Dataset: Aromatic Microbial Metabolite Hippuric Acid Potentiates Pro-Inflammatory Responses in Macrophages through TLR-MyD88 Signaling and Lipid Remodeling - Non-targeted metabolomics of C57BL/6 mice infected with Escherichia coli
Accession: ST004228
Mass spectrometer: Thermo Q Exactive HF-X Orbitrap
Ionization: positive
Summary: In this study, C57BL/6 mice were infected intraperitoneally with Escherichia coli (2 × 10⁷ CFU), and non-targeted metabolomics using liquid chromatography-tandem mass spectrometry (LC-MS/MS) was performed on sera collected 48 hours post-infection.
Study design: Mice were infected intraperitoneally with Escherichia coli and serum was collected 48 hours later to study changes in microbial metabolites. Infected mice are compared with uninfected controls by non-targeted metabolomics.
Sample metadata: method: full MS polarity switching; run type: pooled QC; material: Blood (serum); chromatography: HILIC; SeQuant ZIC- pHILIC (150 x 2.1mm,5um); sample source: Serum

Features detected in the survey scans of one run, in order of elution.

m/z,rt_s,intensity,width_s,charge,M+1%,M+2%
172.1337,747,2.4e6,6,-,-,-
194.0851,748,6.4e6,9,-,-,-
550.8824,748,7.4e5,148,-,-,-
728.8097,748,3.3e5,146,-,-,-
207.1134,748,2.7e5,27,-,-,-
313.1764,748,2.7e5,36,-,-,-
198.9538,749,3.0e6,8,-,-,-
61.0400,749,1.7e6,18,-,-,-
100.1124,749,3.4e5,27,-,-,-
59.0607,750,5.6e6,5,-,-,-
191.1395,751,1.1e6,5,-,-,-
176.9681,751,4.7e5,17,-,-,-
202.5917,754,1.9e6,9,2,24,-
212.0896,754,5.6e5,19,-,-,-
198.9538,755,3.1e6,20,-,-,-
271.9757,755,2.8e5,105,-,-,-
194.0851,756,6.2e6,15,-,-,-
172.1337,756,2.7e6,10,-,-,-
118.0866,757,6.3e6,67,-,-,-
59.0607,757,5.5e6,7,-,-,-
191.1396,757,2.2e6,10,1,12,-
404.1759,758,1.8e6,21,1,20,-
194.0786,758,9.7e5,19,2,20,-
176.9765,760,4.0e5,20,-,-,-
59.0607,761,5.7e6,27,-,-,-
170.0929,763,6.1e6,9,-,-,-
172.1337,763,2.5e6,16,-,-,-
174.1131,763,2.8e5,43,-,-,-
114.0917,764,4.3e6,20,-,-,-
176.9674,764,5.3e5,38,-,-,-
165.0885,765,5.0e6,12,-,-,-
115.0870,765,1.9e6,6,-,-,-
86.0967,766,5.7e5,19,-,-,-
280.1629,767,4.4e5,354,-,-,-
114.0917,768,4.3e6,5,-,-,-
176.9677,768,4.3e5,28,-,-,-
485.0262,768,2.6e5,14,-,-,-
176.9673,769,4.6e5,25,-,-,-
70.0654,769,3.6e5,14,-,-,-
156.0735,769,2.8e5,29,-,-,-
61.0400,771,1.8e6,18,-,-,-
158.0816,772,3.1e5,100,-,-,-
189.1351,773,1.2e6,7,-,-,-
246.1818,775,6.2e6,11,1,10,-
72.0810,775,1.8e6,19,-,-,-
123.5946,775,5.7e5,14,-,-,-
137.0713,776,1.4e6,6,-,-,-
95.0858,777,2.8e5,273,-,-,-
156.0808,777,2.7e5,28,-,-,-
189.1351,778,1.9e6,7,1,7,-
130.0867,778,1.2e6,17,1,6,-
91.0545,780,1.8e6,102,-,-,-
84.0811,780,5.8e5,15,-,-,-
124.0873,780,5.0e5,18,-,-,-
72.0810,781,1.7e6,18,-,-,-
253.0235,781,4.3e5,66,-,-,-
176.9763,784,4.3e5,71,-,-,-
198.9537,785,3.3e6,27,-,-,-
61.0400,786,1.6e6,9,-,-,-
276.1964,786,7.8e5,403,-,-,-
260.1723,787,1.8e6,11,1,10,-
212.0908,791,6.6e5,16,-,-,-
151.0969,792,1.4e6,167,-,-,-
59.0607,793,5.9e6,16,-,-,-
91.0545,793,1.6e6,19,-,-,-
61.0400,797,1.9e6,12,-,-,-
394.8922,797,6.2e5,126,-,-,-
176.9676,797,5.1e5,14,-,-,-
198.9537,800,3.2e6,17,-,-,-
172.1337,801,2.5e6,16,-,-,-
95.0607,801,3.9e5,116,-,-,-
130.0867,802,1.7e6,5,-,-,-
61.0400,803,1.8e6,8,-,-,-
212.0899,803,6.7e5,41,-,-,-
118.0866,806,6.3e6,7,-,-,-
160.0762,806,2.9e6,6,-,-,-
84.0811,806,2.3e6,5,-,-,-
88.0760,807,5.2e6,51,-,-,-
171.1133,807,4.7e6,42,-,-,-
157.0743,808,4.0e5,71,-,-,-
212.1016,809,7.5e5,122,-,-,-
110.0716,811,6.4e6,54,1,5,-
155.1275,811,3.6e6,6,-,-,-
177.1027,811,2.8e6,7,-,-,-
239.1066,811,4.2e5,25,-,-,-
165.0885,812,6.3e6,24,-,-,-
114.0917,812,4.5e6,55,-,-,-
172.1337,812,2.4e6,6,-,-,-
91.0545,812,1.8e6,7,-,-,-
193.1342,812,4.4e5,398,-,-,-
59.0607,813,6.1e6,10,-,-,-
214.0914,813,4.2e6,115,-,-,-
358.2013,813,1.6e6,11,1,17,-
137.1038,813,1.0e6,9,-,-,-
129.1026,813,1.0e6,11,-,-,-
118.0795,813,7.8e5,77,-,-,-
85.0844,813,7.5e5,11,-,-,-
53.0235,813,7.0e5,326,-,-,-
90.0949,813,6.5e5,11,-,-,-
675.0061,813,5.3e5,15,-,-,-
521.0237,813,3.4e5,15,-,-,-
164.0852,813,3.1e5,76,-,-,-
191.1032,813,2.6e5,11,-,-,-
118.0866,815,5.9e6,10,-,-,-
155.1275,815,4.6e6,8,-,-,-
499.0417,815,1.8e6,17,1,11,-
148.1102,815,5.9e5,10,-,-,-
112.0873,815,5.8e5,64,-,-,-
169.0953,815,2.8e5,14,-,-,-
135.1020,816,4.8e6,51,-,-,-
323.0773,816,1.3e6,15,1,9,-
345.0593,816,5.4e5,15,-,-,-
521.0112,817,2.6e5,16,-,-,-
234.0777,818,3.0e5,27,-,-,-
195.1233,819,1.2e6,28,-,-,-
172.1336,820,2.5e6,5,-,-,-
212.0901,820,7.6e5,26,-,-,-
91.0545,821,1.6e6,42,-,-,-
59.0608,826,5.6e6,10,-,-,-
198.9537,828,3.5e6,17,-,-,-
171.1133,829,4.1e6,6,-,-,-
114.0918,829,4.0e6,8,-,-,-
118.0866,834,6.0e6,6,-,-,-
59.0608,834,5.9e6,5,-,-,-
61.0400,834,1.7e6,35,-,-,-
212.0908,836,5.2e5,12,-,-,-
88.0760,837,5.1e6,31,-,-,-
161.0795,837,2.3e6,18,1,5,-
175.1148,837,1.5e6,7,-,-,-
178.1060,837,9.5e5,35,-,-,-
175.1133,837,7.0e5,7,-,-,-
175.1119,837,2.7e5,17,-,-,-
176.1166,838,2.9e6,6,-,-,-
130.0979,838,2.0e6,15,-,-,-
116.0710,840,2.1e6,16,-,-,-
158.0929,840,1.5e6,15,-,-,-
386.2075,840,1.2e6,15,1,17,-
176.9671,840,4.3e5,58,-,-,-
175.1159,843,1.2e6,6,-,-,-
184.1244,843,1.0e6,15,-,-,-
175.1253,843,5.3e5,16,-,-,-
175.1268,843,3.9e5,15,-,-,-
114.0917,844,4.2e6,20,-,-,-
59.0607,845,5.7e6,24,-,-,-
195.1233,845,9.2e5,8,-,-,-
158.9611,846,1.1e6,11,-,-,-
170.0929,847,8.7e5,34,-,-,-
394.8921,851,6.9e5,122,-,-,-
189.1351,851,6.5e5,15,-,-,-
411.9187,852,3.4e5,112,-,-,-
195.1233,853,9.0e5,9,-,-,-
212.1027,853,4.4e5,9,-,-,-
171.1133,854,4.3e6,20,-,-,-
61.0400,854,1.7e6,14,-,-,-
212.1016,856,6.5e5,100,-,-,-
704.8646,856,4.8e5,124,-,-,-
176.9676,856,3.9e5,36,-,-,-
61.0400,860,1.8e6,3,-,-,-
110.0716,862,1.5e6,29,-,-,-
149.0238,863,6.5e6,14,-,-,-
172.1337,863,2.7e6,46,-,-,-
61.0400,863,1.7e6,5,-,-,-
195.1233,863,9.2e5,22,-,-,-
550.8697,864,6.7e5,124,-,-,-
212.0898,864,5.8e5,23,-,-,-
171.1133,866,4.5e6,31,-,-,-
217.9983,866,2.3e6,39,1,4,-
61.0400,867,1.7e6,7,-,-,-
152.1286,868,1.7e6,12,-,-,-
239.1396,869,4.2e6,77,-,-,-
212.0899,870,6.2e5,37,-,-,-
198.9537,871,3.8e6,50,-,-,-
354.9400,871,3.8e5,127,-,-,-
59.0607,873,6.3e6,23,-,-,-
176.9761,873,4.0e5,41,-,-,-
152.1286,877,1.8e6,7,-,-,-
61.0400,879,1.9e6,12,-,-,-
212.1004,881,5.5e5,23,-,-,-
173.0814,884,6.3e5,69,-,-,-
176.9762,884,3.7e5,40,-,-,-
152.1285,885,1.8e6,6,-,-,-
61.0400,885,1.7e6,7,-,-,-
158.9611,886,9.2e5,49,-,-,-
156.0773,889,4.6e6,9,-,-,-
152.1286,889,2.0e6,14,-,-,-
172.1337,892,2.6e6,17,-,-,-
135.1020,893,5.6e6,86,-,-,-
176.9681,894,4.1e5,10,-,-,-
171.1133,896,4.2e6,15,-,-,-
212.0902,901,5.8e5,44,-,-,-
59.0607,903,4.7e6,6,-,-,-
152.1286,904,1.8e6,7,-,-,-
728.8090,906,2.7e5,118,-,-,-
176.9764,908,4.4e5,10,-,-,-
88.0760,909,5.6e6,74,-,-,-
59.0607,909,4.9e6,10,-,-,-
214.0914,909,3.4e6,43,-,-,-
61.0400,909,1.8e6,7,-,-,-
109.1016,909,9.8e5,406,-,-,-
176.9673,911,3.5e5,23,-,-,-
149.0238,912,6.1e6,6,-,-,-
253.9651,912,2.7e5,100,-,-,-
239.1396,914,4.2e6,42,-,-,-
172.1336,914,2.6e6,18,-,-,-
149.0238,918,6.2e6,8,-,-,-
114.0917,918,3.8e6,64,-,-,-
190.1079,918,1.5e6,57,-,-,-
152.1285,919,2.0e6,14,-,-,-
61.0400,919,1.7e6,14,-,-,-
214.9277,921,2.8e5,130,-,-,-
552.8460,922,8.7e5,122,1,8,-
212.0903,922,5.7e5,37,-,-,-
239.1395,923,4.1e6,35,-,-,-
123.0407,923,1.3e6,299,-,-,-
195.1233,923,9.0e5,37,-,-,-
376.8939,923,3.5e5,98,-,-,-
158.9611,925,9.2e5,48,-,-,-
259.9670,925,4.0e5,222,-,-,-
61.0400,927,1.6e6,5,-,-,-
61.0400,931,1.8e6,29,-,-,-
210.0801,931,2.9e5,108,-,-,-
164.0673,937,4.7e5,187,-,-,-
176.9765,937,3.0e5,25,-,-,-
118.0866,938,5.8e6,31,-,-,-
212.0909,938,6.6e5,18,-,-,-
176.9682,938,3.6e5,20,-,-,-
172.1337,939,2.4e6,19,-,-,-
235.9670,939,7.2e5,130,-,-,-
212.0902,939,6.7e5,34,-,-,-
176.9671,939,3.9e5,19,-,-,-
152.1285,942,2.0e6,8,-,-,-
550.8823,942,9.1e5,103,-,-,-
416.8740,942,2.7e5,11,-,-,-
574.8278,942,2.7e5,58,-,-,-
374.9178,943,3.0e6,19,-,-,-
396.8878,943,4.2e5,9,-,-,-
276.9310,943,3.4e5,10,-,-,-
572.8641,944,7.5e5,7,-,-,-
396.8997,945,2.1e6,8,-,-,-
594.8460,945,5.6e5,7,-,-,-
128.9538,946,3.8e6,3,-,-,-
64.0161,946,3.4e6,5,-,-,-
418.8817,946,1.7e6,7,-,-,-
616.8280,946,5.5e5,6,-,-,-
440.8637,947,1.4e6,7,-,-,-
462.8457,947,1.0e6,8,-,-,-
173.0813,947,5.2e5,60,-,-,-
638.8103,947,3.8e5,6,-,-,-
660.7926,947,2.9e5,7,-,-,-
682.7744,947,2.7e5,6,-,-,-
156.0772,948,2.6e6,37,-,-,-
484.8278,948,4.5e5,7,-,-,-
546.8284,948,3.5e5,7,-,-,-
105.0427,950,1.5e6,6,-,-,-
165.0885,950,3.4e5,30,-,-,-
62.9820,951,4.4e6,5,-,-,-
175.1194,951,8.5e5,16,-,-,-
234.0776,952,4.3e6,9,-,-,-
261.1214,952,3.4e5,37,-,-,-
122.0067,954,2.6e5,24,-,-,-
105.0426,956,6.3e6,7,-,-,-
128.9415,956,7.9e5,3,-,-,-
261.9622,956,5.3e5,38,-,-,-
118.0866,957,4.8e6,21,-,-,-
166.9754,957,3.3e5,25,-,-,-
128.9502,960,3.5e6,15,-,-,-
234.9101,960,6.7e5,15,-,-,-
274.9005,960,4.5e5,12,-,-,-
216.0670,960,4.0e5,36,-,-,-
256.0595,960,3.5e5,27,-,-,-
168.9429,961,8.9e5,20,-,-,-
120.9725,961,3.4e5,6,-,-,-
264.8995,962,5.1e6,26,-,-,-
348.8819,962,7.5e5,23,-,-,-
64.0151,962,6.4e5,9,-,-,-
747.8314,962,4.2e5,8,-,-,-
335.1259,962,3.8e5,19,-,-,-
128.9349,962,2.9e5,16,-,-,-
554.8162,962,2.8e5,16,-,-,-
168.9393,962,2.8e5,12,-,-,-
168.9632,962,2.7e5,16,-,-,-
663.8488,963,1.2e6,13,1,18,-
128.9482,963,1.2e6,8,-,-,-
360.8788,963,9.4e5,13,-,-,-
623.8303,963,7.1e5,10,-,-,-
297.9221,963,7.0e5,17,-,-,-
696.8218,963,7.0e5,10,-,-,-
398.8858,963,5.7e5,13,-,-,-
634.8211,963,5.2e5,11,-,-,-
487.8688,963,4.2e5,11,-,-,-
498.8104,963,3.9e5,19,-,-,-
583.8115,963,3.4e5,13,-,-,-
128.5289,963,3.2e5,6,-,-,-
128.9508,964,5.3e6,9,-,-,-
326.8739,964,2.3e6,22,-,-,-
128.9420,964,1.9e6,10,-,-,-
173.0789,964,1.3e6,25,-,-,-
234.9115,964,1.1e6,17,-,-,-
168.9414,964,1.0e6,6,-,-,-
499.8293,964,9.2e5,11,-,-,-
274.9019,964,8.8e5,12,-,-,-
104.0086,964,8.6e5,20,-,-,-
217.1049,964,6.6e5,22,-,-,-
517.8661,964,6.5e5,13,-,-,-
455.8656,964,5.0e5,12,-,-,-
447.3486,964,3.1e5,13,-,-,-
602.3503,964,3.1e5,8,-,-,-
538.8031,964,2.9e5,13,-,-,-
656.8030,964,2.7e5,16,-,-,-
610.8666,965,2.3e6,15,1,17,-
592.8301,965,2.3e6,13,-,-,-
654.8306,965,2.2e6,15,-,-,-
614.8121,965,2.0e6,13,-,-,-
694.8492,965,1.7e6,15,-,-,-
128.9654,965,1.7e6,15,-,-,-
392.8458,965,1.6e6,21,-,-,-
674.8400,965,1.6e6,12,-,-,-
128.9408,965,1.2e6,4,-,-,-
128.9468,965,9.3e5,10,-,-,-
528.8571,965,9.0e5,10,-,-,-
497.8567,965,7.2e5,10,-,-,-
494.8649,965,7.1e5,19,-,-,-
85.2201,965,4.7e5,15,-,-,-
194.1156,965,4.0e5,22,-,-,-
126.0553,965,3.9e5,27,-,-,-
578.8475,965,3.9e5,22,-,-,-
684.8120,965,3.4e5,12,-,-,-
190.9543,965,3.3e5,18,-,-,-
706.3411,965,2.9e5,10,-,-,-
495.8837,965,2.9e5,11,-,-,-
662.8301,965,2.7e5,15,-,-,-
568.8754,965,2.7e5,10,-,-,-
742.7586,965,2.6e5,13,-,-,-
548.8662,966,4.2e6,15,-,-,-
464.8837,966,4.1e6,15,1,9,-
286.8814,966,3.3e6,23,-,-,-
530.8297,966,3.1e6,13,1,9,-
592.8043,966,3.1e6,13,1,7,-
393.8648,966,1.7e6,12,-,-,-
621.8575,966,1.6e6,13,-,-,-
676.8126,966,1.4e6,15,-,-,-
590.8575,966,1.3e6,12,-,-,-
601.8485,966,1.2e6,13,-,-,-
147.9985,966,1.2e6,21,-,-,-
58.7286,966,1.2e6,17,-,-,-
705.8400,966,1.1e6,10,-,-,-
685.8306,966,1.1e6,12,-,-,-
58.7291,966,1.0e6,17,-,-,-
68.7265,966,9.1e5,16,-,-,-
68.7272,966,7.7e5,17,-,-,-
370.8639,966,6.9e5,21,-,-,-
475.8747,966,5.9e5,10,-,-,-
129.3806,966,4.7e5,18,-,-,-
239.0895,966,4.4e5,20,-,-,-
444.8743,966,3.7e5,9,-,-,-
580.3684,966,3.7e5,7,-,-,-
382.9054,966,3.7e5,13,-,-,-
169.9804,966,3.5e5,19,-,-,-
516.8469,966,3.4e5,18,-,-,-
95.2183,966,3.1e5,17,-,-,-
454.8464,966,3.1e5,22,-,-,-
519.8258,966,3.0e5,11,-,-,-
292.9088,966,3.0e5,25,-,-,-
304.8920,966,2.8e5,20,-,-,-
486.8656,968,5.1e6,15,-,-,-
632.8486,968,3.9e6,13,1,9,-
144.9278,968,3.6e6,6,-,-,-
442.9017,968,3.2e6,16,-,-,-
570.8481,968,2.9e6,15,1,11,-
636.7941,968,2.1e6,15,-,-,-
716.8310,968,2.1e6,13,1,14,-
358.8933,968,1.8e6,15,-,-,-
435.8561,968,1.5e6,11,-,-,-
466.8434,968,1.4e6,10,-,-,-
579.8663,968,1.4e6,11,-,-,-
64.0164,968,1.2e6,6,-,-,-
413.8611,968,1.2e6,9,-,-,-
643.8395,968,1.1e6,12,-,-,-
432.8384,968,9.9e5,21,-,-,-
581.8394,968,9.7e5,9,-,-,-
559.8573,968,9.3e5,11,-,-,-
413.8737,968,9.0e5,12,-,-,-
727.8220,968,7.8e5,16,-,-,-
519.8387,968,6.9e5,10,-,-,-
612.8393,968,6.7e5,16,-,-,-
230.9470,968,6.4e5,17,-,-,-
537.8751,968,6.0e5,13,-,-,-
665.8216,968,5.9e5,10,-,-,-
698.7685,968,5.6e5,13,-,-,-
603.8208,968,4.9e5,11,-,-,-
298.9228,968,4.5e5,16,-,-,-
707.8122,968,3.6e5,12,-,-,-
95.2174,968,3.4e5,15,-,-,-
622.3591,968,3.2e5,10,-,-,-
667.7939,968,3.2e5,4,-,-,-
64.0179,968,2.8e5,15,-,-,-
666.7751,968,2.7e5,17,-,-,-
203.2236,968,2.7e5,54,-,-,-
252.9288,969,6.1e6,16,-,-,-
508.8477,969,2.6e6,16,1,9,-
